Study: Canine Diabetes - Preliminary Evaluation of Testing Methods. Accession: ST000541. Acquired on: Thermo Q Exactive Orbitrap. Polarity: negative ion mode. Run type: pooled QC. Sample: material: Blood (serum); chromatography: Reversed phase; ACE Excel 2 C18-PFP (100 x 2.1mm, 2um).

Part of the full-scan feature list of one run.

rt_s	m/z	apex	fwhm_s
458	152.0465	1.9e5	8
458	503.1796	1.3e5	2
458	191.0197	9.9e4	3
458	116.0502	8.8e4	1
458	273.0830	8.6e4	2
458	82.9715	8.3e4	184
458	412.2033	7.4e4	1
458	155.0462	7.4e4	76
458	117.0193	6.9e4	2
458	82.9537	6.9e4	3
458	249.0877	6.5e4	2
458	148.0516	5.8e4	52
458	295.0490	5.7e4	2
458	658.2660	5.5e4	1
458	380.0487	5.4e4	2
458	94.9805	5.4e4	3
458	166.0622	5.0e4	10
458	513.1344	4.5e4	2
458	326.0598	4.3e4	2
458	664.2825	4.1e4	1
458	239.0595	4.1e4	1
458	210.9722	3.8e4	2
458	172.9578	3.7e4	2
458	201.0769	3.3e4	2
458	187.0615	3.3e4	3
458	263.1228	3.2e4	1
458	493.1516	3.1e4	2
458	142.0149	2.9e4	4
458	193.0731	2.9e4	5
458	352.0315	1.1e5	3
458	404.0464	8.2e4	3
458	326.0304	7.9e4	3
458	494.1433	7.6e4	2
458	164.0466	6.2e4	58
458	332.0476	6.2e4	3
458	182.0570	5.3e4	4
458	131.0358	5.2e4	6
458	163.0625	4.7e4	30
458	175.0621	4.5e4	9
458	144.9919	4.2e4	9
458	500.1600	4.0e4	2
458	179.0572	3.9e4	6
458	407.1725	3.7e4	1
458	565.1500	3.6e4	2
458	302.0892	3.2e4	2
458	157.0507	3.1e4	4
458	129.0194	3.0e4	2
458	116.0352	1.1e5	89
458	333.0396	9.9e4	3
458	261.0412	7.1e4	2
458	208.9345	4.7e4	3
458	339.0568	4.5e4	3
459	120.0567	4.4e4	80
459	320.0721	4.0e4	2
459	284.0963	3.1e4	2
459	94.9247	5.6e4	30
459	107.0361	4.4e4	51
459	109.0406	1.4e5	98
459	98.0245	1.4e5	15
459	93.0074	1.0e5	21
459	92.9276	7.1e4	30
459	95.0247	6.3e4	29
460	152.9785	2.0e5	138
460	232.9791	2.9e4	1
462	90.9802	4.1e4	12
463	92.9744	4.3e4	1
464	89.0240	1.6e5	66
464	96.0088	4.8e4	38
464	93.0074	1.0e5	10
465	96.9599	6.4e4	50
467	156.8954	3.6e4	51
468	92.9745	4.8e4	11
468	131.0714	8.8e4	4
469	72.9925	1.1e5	8
471	159.0663	1.3e5	8
473	230.9557	6.0e4	72
474	93.0074	1.0e5	5
475	92.9276	6.1e4	7
475	137.0243	2.9e4	4
475	93.0074	1.1e5	2
476	98.0245	9.8e4	12
476	72.9925	8.2e4	5
477	226.9275	3.6e4	51
477	93.0074	9.6e4	2
478	92.9745	4.2e4	2
478	359.0982	3.2e4	3
479	349.0694	3.0e4	3
480	245.0929	6.6e4	2
480	72.9925	6.5e4	1
481	90.9805	4.3e4	32
482	72.9925	6.8e4	2
482	92.9276	6.1e4	7
482	94.9247	4.6e4	15
482	92.9745	4.4e4	4
484	166.0224	4.1e4	11
484	72.9925	6.8e4	13
484	93.0074	1.0e5	6
486	94.9247	4.6e4	6
486	215.0827	9.1e4	2
486	92.9276	7.2e4	1
486	286.0889	5.2e4	2
487	145.0870	5.6e4	18
489	320.8861	4.5e4	51
489	234.9115	3.0e4	51
492	238.9315	3.0e4	50
492	93.0074	9.8e4	3
492	92.9745	4.5e4	11
493	92.0250	1.5e5	54
493	128.9598	3.1e4	52
494	186.1134	7.4e4	2
494	391.0317	4.3e4	2
494	399.0785	3.0e4	2
494	98.0244	8.9e4	11
494	92.9276	6.6e4	5
494	323.0439	6.2e4	2
494	94.9247	4.8e4	11
494	93.0074	1.0e5	3
494	229.0980	8.8e4	2
495	129.9758	1.3e5	41
495	300.1044	3.4e4	2
498	98.0245	8.2e4	8
498	93.0074	1.1e5	5
500	247.1186	6.0e4	4
500	378.9181	3.6e4	50
500	90.9803	4.4e4	11
501	92.9745	4.5e4	5
501	93.0074	1.1e5	3
501	372.9012	3.8e4	51
502	92.9276	6.6e4	4
502	232.1170	6.4e4	2
502	104.9537	1.5e5	69
503	300.9020	3.0e4	50
504	316.9474	3.3e4	50
504	92.9276	6.1e4	2
505	287.1036	5.4e4	2
505	90.9804	4.4e4	6
505	93.0075	1.2e5	13
506	391.0317	6.0e4	2
506	94.9247	4.6e4	5
507	305.0966	3.0e4	2
507	310.9309	9.6e4	51
508	92.9276	6.3e4	3
508	187.0975	4.3e4	9
508	232.9145	8.2e4	51
508	92.9745	3.8e4	4
508	98.0244	7.8e4	6
509	178.9489	1.1e5	194
509	135.9710	1.0e5	42
509	258.9156	6.8e4	51
509	188.9331	3.9e4	51
509	158.9785	2.0e5	52
509	119.9470	1.2e5	41
509	248.9603	1.1e5	51
509	170.9443	9.9e4	51
509	197.9631	9.2e4	36
509	146.9661	8.7e4	30
509	154.8986	5.0e4	51
509	121.9441	4.1e4	54
509	146.9234	3.3e4	51
510	180.8996	1.1e5	51
510	128.8781	8.6e4	1
510	91.0263	4.7e4	20
510	471.2368	3.4e4	1
510	182.8964	3.4e4	51
510	172.8679	1.9e5	1
510	158.8467	1.4e5	1
510	126.8810	1.4e5	1
510	170.8334	1.0e5	1
510	166.8330	8.5e4	1
510	168.8362	7.5e4	1
510	154.9742	7.1e4	108
510	172.8304	6.4e4	1
510	187.8609	5.4e4	1
510	481.2644	3.8e4	1
510	163.8394	3.7e4	1
510	116.9285	3.6e4	62
510	373.9928	2.9e4	4
510	71.0126	1.3e5	1
510	317.0605	3.0e4	1
510	291.0442	5.5e4	3
510	323.0574	5.1e4	1
510	352.0404	4.4e4	2
510	344.0586	1.1e5	2
511	159.0067	9.8e4	2
511	509.1355	2.0e5	2
511	742.2264	1.6e5	1
511	465.1718	1.3e5	1
511	503.1201	1.0e5	2
511	241.9609	9.8e4	3
511	330.0586	7.4e4	2
511	306.0070	7.1e4	3
511	132.0300	6.4e4	1
511	73.0648	4.4e4	2
511	362.0404	2.1e5	3
511	736.2079	2.0e5	1
511	549.1250	1.5e5	2
511	292.0372	1.4e5	3
511	232.4514	1.1e5	1
511	758.1924	1.1e5	1
511	525.1010	9.0e4	2
